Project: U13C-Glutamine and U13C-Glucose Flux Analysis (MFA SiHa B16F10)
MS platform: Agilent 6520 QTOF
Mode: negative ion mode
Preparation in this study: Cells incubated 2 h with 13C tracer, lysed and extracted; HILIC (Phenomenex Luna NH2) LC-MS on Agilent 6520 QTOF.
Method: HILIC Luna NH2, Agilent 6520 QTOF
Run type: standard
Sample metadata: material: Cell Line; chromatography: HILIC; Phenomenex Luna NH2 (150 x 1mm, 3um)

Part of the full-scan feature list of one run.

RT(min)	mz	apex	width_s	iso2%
25.48	418.871	7.5e2	6	-
25.50	710.772	7.4e2	96	-
25.51	350.863	1.6e3	30	-
25.51	332.886	1.2e3	48	-
25.51	438.887	9.3e2	45	-
25.51	654.765	7.7e2	14	-
25.51	787.762	7.6e2	27	-
25.53	174.057	1.7e3	11	-
25.53	698.762	9.6e2	21	-
25.53	422.861	8.3e2	13	-
25.55	198.953	9.4e2	11	-
25.55	376.858	7.5e2	26	-
25.55	235.111	7.4e2	21	-
25.56	275.881	1.7e3	80	-
25.56	314.887	1.2e3	8	-
25.56	350.907	9.8e2	15	-
25.56	331.000	8.3e2	21	-
25.58	674.796	9.7e2	4	-
25.58	417.874	9.1e2	30	-
25.58	543.848	7.9e2	51	-
25.60	516.825	1.4e3	7	-
25.60	208.071	1.3e3	36	-
25.60	217.100	9.1e2	12	-
25.60	452.828	7.5e2	14	-
25.60	628.742	7.2e2	15	-
25.61	631.798	8.6e2	11	-
25.61	641.783	8.3e2	51	-
25.61	562.833	8.1e2	15	-
25.63	276.929	1.1e3	28	-
25.63	270.884	1.0e3	69	-
25.63	715.764	7.3e2	18	-
25.65	319.889	1.5e3	60	-
25.65	374.855	9.7e2	60	-
25.65	680.794	7.4e2	25	-
25.66	521.846	1.4e3	49	-
25.66	264.008	1.4e3	38	-
25.66	340.896	1.2e3	55	-
25.66	208.937	1.1e3	27	-
25.66	345.011	8.1e2	30	-
25.68	362.898	9.3e2	7	-
